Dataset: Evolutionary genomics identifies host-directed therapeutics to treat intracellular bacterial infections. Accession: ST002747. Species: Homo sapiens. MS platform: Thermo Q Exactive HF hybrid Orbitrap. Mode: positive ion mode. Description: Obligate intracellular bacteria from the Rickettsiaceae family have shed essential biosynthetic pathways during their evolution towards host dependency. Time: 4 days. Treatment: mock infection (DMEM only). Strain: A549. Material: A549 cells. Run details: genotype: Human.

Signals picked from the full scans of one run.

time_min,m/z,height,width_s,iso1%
8.67,430.138,1.6e6,3,13
8.67,660.173,1.3e6,3,-
8.67,60.045,9.7e5,5,-
8.67,63.063,9.4e5,4,-
8.67,468.146,9.0e5,3,-
8.67,304.150,6.2e5,4,-
8.67,80.518,5.9e5,3,-
8.67,339.103,5.4e5,3,-
8.67,286.055,4.8e5,3,-
8.67,212.055,4.8e5,2,-
8.67,602.164,4.2e5,3,-
8.67,258.061,4.2e5,3,-
8.67,80.519,3.9e5,3,-
8.67,472.240,3.7e5,3,-
8.67,314.147,3.0e5,14,-
8.67,524.172,2.5e5,3,-
8.67,665.128,2.4e6,3,26
8.67,88.039,6.7e5,3,-
8.67,276.071,6.0e5,4,-
8.67,91.058,5.6e5,4,-
8.67,194.045,4.2e5,3,-
8.67,566.182,3.7e5,4,-
8.67,347.192,3.4e5,4,-
8.67,258.182,3.1e5,2,-
8.67,108.062,2.9e5,3,-
8.68,230.113,1.9e6,4,-
8.68,255.145,1.8e6,4,14
8.68,83.060,4.8e5,18,-
8.68,565.198,3.7e5,2,-
8.68,229.118,3.7e5,5,-
8.68,366.213,3.6e5,3,-
8.68,453.263,3.6e5,3,-
8.68,359.265,2.9e5,5,-
8.68,501.231,2.8e5,3,-
8.68,61.031,2.5e5,3,-
8.69,114.066,2.3e6,8,-
8.69,276.155,1.3e6,4,10
8.69,120.065,5.2e5,4,-
8.69,512.172,3.7e5,3,-
8.69,366.040,3.4e5,4,-
8.69,297.108,2.8e5,2,-
8.69,608.808,2.5e5,2,-
8.70,289.150,2.5e5,3,-
8.70,214.071,2.5e5,5,-
8.71,269.161,2.6e6,4,-
8.71,162.076,1.2e6,7,13
8.71,361.198,4.4e5,6,-
8.71,457.112,3.7e5,5,-
8.71,536.038,2.6e5,5,-
8.72,454.130,1.6e6,3,18
8.73,114.066,2.4e6,2,5
8.73,87.055,1.1e6,3,-
8.73,116.034,7.7e5,3,-
8.73,171.005,5.7e5,12,-
8.73,157.061,3.8e5,17,-
8.73,252.639,2.7e5,3,-
8.74,319.140,1.9e6,5,21
8.74,87.063,1.8e6,2,-
8.74,98.984,1.3e6,12,-
8.74,260.197,9.2e5,4,14
8.74,155.043,7.5e5,3,-
8.74,359.240,3.2e5,5,-
8.74,214.105,2.9e5,4,-
8.74,214.077,7.0e5,15,-
8.74,77.039,4.2e5,8,-
8.75,88.069,4.1e5,3,-
8.76,472.149,1.0e6,5,-
8.76,628.329,2.9e5,9,-
8.76,93.074,1.8e6,4,-
8.76,294.181,4.1e5,5,-
8.77,149.057,1.3e6,3,-
8.77,214.101,6.5e5,4,-
8.77,131.034,6.4e5,4,-
8.77,171.076,5.6e5,4,-
8.77,85.028,5.1e5,3,-
8.77,318.058,3.2e5,4,-
8.77,148.568,2.9e5,3,-
8.78,361.183,2.4e6,4,12
8.78,85.048,1.4e6,3,-
8.78,192.987,1.1e6,5,-
8.78,132.062,7.2e5,4,-
8.78,170.042,7.1e5,3,-
8.78,200.103,5.2e5,3,-
8.78,131.047,2.7e5,3,-
8.78,286.139,2.7e5,5,-
8.78,473.152,2.5e5,4,-
8.79,362.985,4.4e5,8,-
8.79,514.057,2.6e5,7,-
8.79,295.113,5.7e5,4,-
8.79,80.049,2.6e5,4,-
8.80,360.141,4.0e5,2,-
8.80,195.157,3.3e5,12,-
8.80,316.115,3.2e5,4,-
8.80,198.176,2.8e5,56,-
8.80,385.255,2.5e5,10,-
8.81,621.336,1.8e6,7,60
8.81,125.071,3.2e5,24,-
8.81,158.081,2.6e5,6,-
8.81,61.040,8.9e5,27,-
8.82,269.161,2.7e6,5,14
